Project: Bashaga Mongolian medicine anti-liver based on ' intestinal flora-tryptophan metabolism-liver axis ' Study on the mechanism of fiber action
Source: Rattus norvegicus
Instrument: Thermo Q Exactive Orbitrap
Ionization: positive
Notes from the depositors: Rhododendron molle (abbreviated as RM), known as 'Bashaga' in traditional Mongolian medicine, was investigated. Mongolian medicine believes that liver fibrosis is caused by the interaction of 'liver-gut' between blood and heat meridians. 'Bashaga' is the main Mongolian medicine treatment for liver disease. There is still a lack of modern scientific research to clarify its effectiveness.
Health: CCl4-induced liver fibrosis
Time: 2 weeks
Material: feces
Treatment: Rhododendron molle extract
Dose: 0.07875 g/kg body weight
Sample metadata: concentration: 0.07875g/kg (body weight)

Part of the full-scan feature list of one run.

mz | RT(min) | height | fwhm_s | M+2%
377.3203 | 6.26 | 4.1e5 | 11 | -
515.3353 | 6.26 | 4.0e5 | 21 | -
357.2974 | 6.26 | 3.3e5 | 13 | -
227.6350 | 6.26 | 3.0e5 | 13 | -
243.1743 | 6.26 | 2.8e5 | 13 | -
165.1274 | 6.26 | 2.7e5 | 19 | -
467.3151 | 6.26 | 2.6e5 | 17 | -
229.1587 | 6.26 | 2.6e5 | 17 | -
528.2641 | 6.26 | 2.5e5 | 11 | -
171.0345 | 6.26 | 2.4e5 | 69 | -
535.3248 | 6.26 | 2.3e5 | 13 | -
293.2474 | 6.26 | 2.2e5 | 21 | -
175.1118 | 6.26 | 2.2e5 | 23 | -
400.3290 | 6.26 | 2.2e5 | 24 | -
211.1692 | 6.26 | 1.9e5 | 21 | -
239.1430 | 6.30 | 2.4e6 | 15 | -
248.1484 | 6.30 | 1.5e6 | 15 | -
466.3354 | 6.30 | 1.1e6 | 15 | -
321.2575 | 6.30 | 1.0e6 | 15 | -
135.1169 | 6.30 | 1.0e6 | 11 | -
215.1795 | 6.30 | 9.1e5 | 26 | -
277.6669 | 6.30 | 9.1e5 | 9 | -
247.1693 | 6.30 | 8.0e5 | 15 | -
716.3691 | 6.30 | 7.9e5 | 15 | -
408.2508 | 6.30 | 7.6e5 | 6 | -
518.2793 | 6.30 | 7.3e5 | 11 | -
257.1534 | 6.30 | 6.6e5 | 9 | -
395.3311 | 6.30 | 6.5e5 | 11 | -
721.3245 | 6.30 | 5.9e5 | 11 | -
531.2730 | 6.30 | 5.9e5 | 15 | -
285.2423 | 6.30 | 5.9e5 | 21 | -
685.4573 | 6.30 | 5.1e5 | 11 | -
207.1381 | 6.30 | 5.0e5 | 13 | -
205.1587 | 6.30 | 5.0e5 | 21 | -
410.2175 | 6.30 | 4.9e5 | 9 | -
449.3258 | 6.30 | 4.7e5 | 38 | -
263.2007 | 6.30 | 4.3e5 | 15 | -
804.4589 | 6.30 | 4.2e5 | 19 | -
488.2461 | 6.30 | 3.9e5 | 11 | -
472.2737 | 6.30 | 3.5e5 | 11 | -
201.9927 | 6.30 | 3.4e5 | 86 | -
554.2807 | 6.30 | 3.4e5 | 19 | -
237.1849 | 6.30 | 3.1e5 | 11 | -
179.1431 | 6.30 | 2.9e5 | 19 | -
490.2466 | 6.30 | 2.9e5 | 13 | -
150.0268 | 6.30 | 2.7e5 | 79 | -
529.2720 | 6.30 | 2.5e5 | 9 | -
499.3040 | 6.30 | 2.5e5 | 17 | -
149.9529 | 6.30 | 2.2e5 | 28 | -
333.2049 | 6.30 | 1.8e5 | 28 | -
472.3130 | 6.30 | 1.7e5 | 11 | -
379.2987 | 6.30 | 1.5e5 | 13 | -
550.4101 | 6.34 | 1.5e6 | 6 | -
335.2580 | 6.34 | 1.2e6 | 11 | -
266.2841 | 6.34 | 1.1e6 | 8 | -
296.2948 | 6.34 | 8.0e5 | 13 | -
532.3682 | 6.34 | 6.8e5 | 9 | -
344.3160 | 6.34 | 6.5e5 | 13 | -
401.2321 | 6.34 | 6.0e5 | 11 | -
435.3246 | 6.34 | 5.7e5 | 13 | -
398.3261 | 6.34 | 4.9e5 | 11 | -
200.2278 | 6.34 | 3.8e5 | 47 | -
441.2249 | 6.34 | 3.8e5 | 9 | -
809.4132 | 6.34 | 2.9e5 | 26 | -
155.9937 | 6.34 | 2.2e5 | 58 | -
274.2739 | 6.34 | 1.8e5 | 80 | -
598.3370 | 6.37 | 4.7e5 | 13 | -
270.2791 | 6.37 | 3.7e5 | 15 | -
164.0669 | 6.37 | 3.6e5 | 183 | -
307.2266 | 6.37 | 1.9e5 | 15 | -
343.2631 | 6.41 | 2.3e6 | 8 | -
449.3354 | 6.41 | 1.7e6 | 11 | -
328.3209 | 6.41 | 1.4e6 | 13 | -
358.2946 | 6.41 | 9.7e5 | 8 | -
324.6878 | 6.41 | 5.4e5 | 24 | -
573.3171 | 6.41 | 4.2e5 | 15 | -
289.1797 | 6.41 | 3.3e5 | 17 | -
391.2467 | 6.41 | 3.2e5 | 19 | -
399.2894 | 6.41 | 3.2e5 | 13 | -
407.2790 | 6.41 | 2.9e5 | 23 | -
370.2954 | 6.41 | 2.7e5 | 11 | -
254.2842 | 6.41 | 2.6e5 | 8 | -
285.2900 | 6.41 | 2.5e5 | 84 | -
315.3087 | 6.41 | 2.4e5 | 19 | -
186.9811 | 6.41 | 2.4e5 | 127 | -
121.9581 | 6.41 | 2.2e5 | 43 | -
405.2630 | 6.41 | 2.2e5 | 8 | -
372.3704 | 6.41 | 2.2e5 | 47 | -
125.0381 | 6.41 | 2.0e5 | 43 | -
294.2144 | 6.41 | 1.9e5 | 17 | -
454.2926 | 6.44 | 2.4e6 | 8 | -
265.1510 | 6.44 | 2.2e6 | 8 | -
298.3103 | 6.44 | 1.7e6 | 9 | -
455.3519 | 6.44 | 1.7e6 | 11 | -
582.3425 | 6.44 | 1.4e6 | 15 | -
239.1517 | 6.44 | 1.4e6 | 8 | -
327.2682 | 6.44 | 1.3e6 | 8 | -
276.6589 | 6.44 | 1.3e6 | 8 | -
486.2297 | 6.44 | 1.2e6 | 8 | -
488.2307 | 6.44 | 1.2e6 | 8 | -
427.3207 | 6.44 | 1.0e6 | 28 | -
437.3415 | 6.44 | 8.9e5 | 11 | -
145.1012 | 6.44 | 8.8e5 | 13 | -
409.3122 | 6.44 | 7.6e5 | 13 | -
414.2150 | 6.44 | 7.2e5 | 8 | -
390.3577 | 6.44 | 5.7e5 | 9 | -
575.4891 | 6.44 | 4.5e5 | 9 | -
533.2533 | 6.44 | 3.4e5 | 9 | -
213.1638 | 6.44 | 3.2e5 | 49 | -
331.7081 | 6.44 | 1.8e5 | 13 | -
439.3564 | 6.48 | 1.2e6 | 13 | -
427.3541 | 6.48 | 1.1e6 | 17 | -
346.3315 | 6.48 | 1.1e6 | 9 | -
616.4263 | 6.48 | 1.0e6 | 13 | -
305.2109 | 6.48 | 6.6e5 | 15 | -
421.3465 | 6.48 | 4.4e5 | 15 | -
580.3266 | 6.48 | 3.6e5 | 13 | -
528.3168 | 6.48 | 3.3e5 | 21 | -
457.2542 | 6.48 | 2.7e5 | 13 | -
116.0153 | 6.48 | 2.5e5 | 142 | -
461.3259 | 6.48 | 2.4e5 | 67 | -
661.4035 | 6.48 | 2.4e5 | 11 | -
305.2475 | 6.48 | 2.3e5 | 24 | -
330.3366 | 6.51 | 1.6e6 | 9 | -
452.4209 | 6.51 | 1.6e6 | 13 | -
390.3212 | 6.51 | 1.3e6 | 13 | -
146.0601 | 6.51 | 9.9e5 | 11 | -
389.3161 | 6.51 | 8.7e5 | 9 | -
162.0550 | 6.51 | 8.1e5 | 15 | -
527.3844 | 6.51 | 7.9e5 | 9 | -
208.0604 | 6.51 | 6.7e5 | 15 | -
620.3194 | 6.51 | 3.8e5 | 13 | -
190.0499 | 6.51 | 3.1e5 | 51 | -
444.3196 | 6.51 | 1.7e5 | 34 | -
451.3205 | 6.55 | 1.1e6 | 19 | -
453.1672 | 6.55 | 6.2e5 | 6 | -
460.2696 | 6.55 | 5.4e5 | 6 | -
333.2422 | 6.55 | 4.4e5 | 9 | -
110.5221 | 6.55 | 3.5e5 | 36 | -
142.9765 | 6.55 | 2.1e5 | 75 | -
201.9758 | 6.55 | 1.7e5 | 21 | -
603.3638 | 6.55 | 1.5e5 | 11 | -
499.3396 | 6.59 | 1.2e6 | 11 | -
533.2929 | 6.59 | 6.7e5 | 11 | -
320.2946 | 6.59 | 3.5e5 | 9 | -
323.2579 | 6.59 | 2.8e5 | 17 | -
181.1223 | 6.59 | 2.2e5 | 15 | -
255.1379 | 6.62 | 1.2e6 | 9 | -
325.2524 | 6.62 | 1.1e6 | 6 | -
406.2952 | 6.62 | 9.7e5 | 6 | -
353.2472 | 6.62 | 6.7e5 | 13 | -
243.6300 | 6.62 | 6.2e5 | 6 | -
411.2892 | 6.62 | 4.8e5 | 13 | -
584.4307 | 6.62 | 4.0e5 | 9 | -
144.0656 | 6.62 | 2.9e5 | 11 | -
391.3242 | 6.62 | 2.3e5 | 13 | -
516.3382 | 6.62 | 1.6e5 | 9 | -
139.0179 | 6.66 | 1.6e6 | 222 | -
411.2504 | 6.66 | 1.4e6 | 9 | -
630.4052 | 6.66 | 1.1e6 | 15 | -
448.3248 | 6.66 | 9.9e5 | 15 | -
424.3421 | 6.66 | 9.5e5 | 9 | -
295.1903 | 6.66 | 8.3e5 | 9 | -
268.2998 | 6.66 | 5.8e5 | 13 | -
251.2005 | 6.66 | 4.0e5 | 9 | -
488.3177 | 6.66 | 3.6e5 | 11 | -
104.0307 | 6.66 | 3.5e5 | 127 | -
598.3060 | 6.66 | 3.3e5 | 11 | -
635.3608 | 6.66 | 2.9e5 | 13 | -
467.3146 | 6.66 | 2.8e5 | 28 | -
281.2951 | 6.66 | 2.7e5 | 9 | -
489.3202 | 6.66 | 2.7e5 | 39 | -
455.3153 | 6.69 | 1.6e6 | 11 | -
219.1380 | 6.69 | 9.7e5 | 15 | -
437.3051 | 6.69 | 9.6e5 | 9 | -
482.3630 | 6.69 | 4.8e5 | 9 | -
207.1380 | 6.69 | 4.4e5 | 15 | -
242.2841 | 6.69 | 4.2e5 | 19 | -
118.1229 | 6.69 | 2.6e5 | 90 | -
556.4470 | 6.69 | 2.5e5 | 13 | -
143.9969 | 6.69 | 2.2e5 | 24 | -
515.2757 | 6.69 | 1.9e5 | 17 | -
218.1303 | 6.69 | 1.5e5 | 13 | -
445.3041 | 6.73 | 8.8e5 | 15 | -
227.1794 | 6.73 | 3.6e5 | 13 | -
104.5074 | 6.73 | 3.5e5 | 82 | -
421.3095 | 6.73 | 3.3e5 | 39 | -
353.2085 | 6.73 | 3.1e5 | 13 | -
287.2004 | 6.73 | 2.7e5 | 15 | -
862.4993 | 6.73 | 2.6e5 | 15 | -
307.2631 | 6.73 | 1.9e5 | 21 | -
173.9817 | 6.73 | 1.9e5 | 52 | -
317.2101 | 6.73 | 1.9e5 | 11 | -
213.0114 | 6.73 | 1.5e5 | 47 | -
299.2579 | 6.76 | 2.1e6 | 13 | -
462.2588 | 6.76 | 2.0e6 | 11 | -
405.3113 | 6.76 | 1.2e6 | 13 | -
774.4108 | 6.76 | 9.9e5 | 13 | -
547.2720 | 6.76 | 8.8e5 | 9 | -
291.1847 | 6.76 | 8.7e5 | 9 | -
